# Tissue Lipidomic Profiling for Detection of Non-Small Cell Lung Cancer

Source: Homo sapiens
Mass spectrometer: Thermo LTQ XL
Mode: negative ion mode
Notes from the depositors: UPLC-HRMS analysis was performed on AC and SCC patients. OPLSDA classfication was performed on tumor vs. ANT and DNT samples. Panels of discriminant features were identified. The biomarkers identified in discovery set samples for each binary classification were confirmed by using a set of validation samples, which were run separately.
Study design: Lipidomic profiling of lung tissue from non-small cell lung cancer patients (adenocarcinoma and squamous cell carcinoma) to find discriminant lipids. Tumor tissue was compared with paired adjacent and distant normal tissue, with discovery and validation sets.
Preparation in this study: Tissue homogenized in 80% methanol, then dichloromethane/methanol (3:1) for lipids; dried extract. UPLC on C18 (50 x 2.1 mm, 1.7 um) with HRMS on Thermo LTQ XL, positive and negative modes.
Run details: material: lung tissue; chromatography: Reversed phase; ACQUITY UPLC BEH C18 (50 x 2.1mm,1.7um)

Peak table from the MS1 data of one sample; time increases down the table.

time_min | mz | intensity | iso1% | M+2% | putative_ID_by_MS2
0.62 | 488.238 | 2.6e6 | 25 | - |
0.62 | 461.033 | 1.6e6 | 22 | 94 |
0.62 | 515.088 | 1.4e6 | - | - |
0.62 | 346.056 | 9.9e5 | - | - |
0.62 | 517.085 | 8.9e5 | - | - |
0.62 | 464.277 | 7.8e5 | - | - |
0.62 | 193.086 | 7.1e5 | - | - |
0.62 | 239.092 | 6.6e5 | - | - |
0.64 | 395.244 | 2.2e6 | 27 | - |
0.64 | 173.103 | 1.5e6 | 10 | - |
0.64 | 271.104 | 1.4e6 | 14 | - |
0.64 | 293.176 | 1.0e6 | - | - |
0.64 | 509.237 | 7.5e5 | - | - |
0.64 | 259.022 | 6.7e5 | - | - |
0.66 | 168.042 | 2.7e6 | - | - |
0.66 | 140.011 | 1.8e6 | - | - |
0.66 | 347.040 | 9.8e5 | 14 | - |
0.66 | 131.081 | 6.0e5 | - | - |
0.70 | 666.061 | 5.9e7 | 47 | 14 |
0.70 | 265.148 | 7.9e6 | 12 | 4 |
0.70 | 664.066 | 2.9e6 | 37 | - |
0.70 | 154.061 | 2.1e6 | - | - |
0.70 | 228.064 | 2.0e6 | 7 | - |
0.70 | 222.113 | 6.8e5 | - | - |
0.76 | 619.290 | 7.3e6 | 36 | - |
0.76 | 309.174 | 2.0e6 | 17 | 64 |
0.76 | 217.048 | 1.5e6 | - | - |
0.76 | 132.867 | 1.2e6 | - | - |
0.76 | 158.977 | 8.1e5 | 14 | 21 |
0.76 | 555.273 | 6.3e5 | - | - |
0.79 | 353.201 | 1.4e6 | - | - |
0.79 | 595.290 | 1.2e6 | 28 | - |
0.79 | 397.227 | 7.2e5 | 18 | - |
0.83 | 295.065 | 3.1e6 | 10 | - |
0.83 | 512.299 | 1.2e6 | 24 | - |
0.83 | 507.273 | 7.2e5 | 27 | - |
0.83 | 134.864 | 6.7e5 | - | - |
0.85 | 293.179 | 4.1e6 | 16 | - |
0.85 | 538.315 | 3.2e6 | 30 | 5 |
0.85 | 588.331 | 2.5e6 | 29 | - |
0.85 | 524.278 | 2.0e6 | 29 | - |
0.85 | 325.184 | 1.4e6 | 22 | 5 |
0.87 | 621.305 | 1.3e6 | 29 | - |
0.87 | 286.185 | 7.1e5 | 17 | - |
0.90 | 500.279 | 6.1e6 | 29 | 5 |
0.90 | 564.331 | 3.0e6 | 29 | 6 |
0.90 | 528.273 | 1.1e6 | 36 | - |
0.90 | 450.263 | 7.6e5 | 29 | - |
0.93 | 571.289 | 6.2e6 | 29 | 6 |
0.93 | 339.200 | 1.4e6 | 20 | - |
0.93 | 522.284 | 1.4e6 | 24 | - |
0.93 | 476.278 | 1.2e6 | 23 | - |
0.93 | 526.294 | 6.1e5 | 28 | - |
0.96 | 597.305 | 1.9e6 | 32 | 8 |
0.96 | 337.206 | 1.1e6 | 20 | - |
1.00 | 255.233 | 1.4e6 | 18 | - |
1.00 | 509.289 | 1.3e6 | 27 | - |
1.00 | 444.333 | 9.4e5 | 30 | - |
1.03 | 489.278 | 2.9e6 | 29 | - |
1.03 | 473.283 | 8.2e5 | 33 | - |
1.07 | 540.331 | 4.5e7 | 27 | 5 |
1.07 | 480.310 | 1.9e6 | 21 | 6 |
1.07 | 584.357 | 1.0e6 | 31 | - |
1.07 | 1035.664 | 8.4e5 | 50 | - |
1.07 | 585.305 | 6.1e5 | 27 | - |
1.07 | 528.310 | 6.0e5 | 29 | 48 |
1.10 | 566.347 | 5.7e6 | 29 | 6 |
1.10 | 769.415 | 1.3e6 | 42 | - |
1.14 | 452.279 | 1.6e7 | 25 | 4 |
1.14 | 655.422 | 3.7e6 | 44 | 11 |
1.14 | 701.428 | 9.5e5 | 43 | - |
1.14 | 140.011 | 6.5e5 | - | - |
1.17 | 478.294 | 9.7e6 | 27 | 3 |
1.20 | 524.335 | 1.5e6 | 27 | - |
1.24 | 293.069 | 7.3e5 | - | - |
1.24 | 407.257 | 6.2e5 | 27 | - |
1.25 | 599.321 | 3.7e7 | 31 | 8 |
1.25 | 191.019 | 1.2e7 | 7 | 2 |
1.25 | 489.278 | 5.2e6 | 33 | 5 |
1.25 | 323.079 | 3.3e6 | 12 | 12 |
1.25 | 173.008 | 3.1e6 | 6 | - |
1.25 | 526.352 | 2.4e6 | 23 | 4 |
1.25 | 409.273 | 1.0e6 | - | - |
1.25 | 132.867 | 8.9e5 | - | - |
1.25 | 322.083 | 8.7e5 | - | - |
1.25 | 316.739 | 6.6e5 | - | - |
1.25 | 381.085 | 6.0e5 | - | - |
1.27 | 436.284 | 3.4e7 | 23 | - |
1.27 | 524.300 | 5.8e6 | 29 | 6 |
1.27 | 390.269 | 1.1e6 | 26 | - |
1.27 | 554.346 | 8.0e5 | 31 | - |
1.31 | 552.367 | 7.1e5 | 23 | - |
1.34 | 462.299 | 5.1e6 | 28 | - |
1.34 | 438.300 | 2.8e6 | 24 | 3 |
1.34 | 466.294 | 8.2e5 | 22 | - | LPE 17:0, C22H46NO7P [M-H]-
1.37 | 283.264 | 9.3e5 | 22 | - |
1.37 | 472.365 | 7.4e5 | 33 | - |
1.44 | 112.984 | 1.2e7 | - | - |
1.48 | 225.012 | 6.1e5 | - | - |
1.52 | 568.363 | 1.3e7 | 30 | 7 |
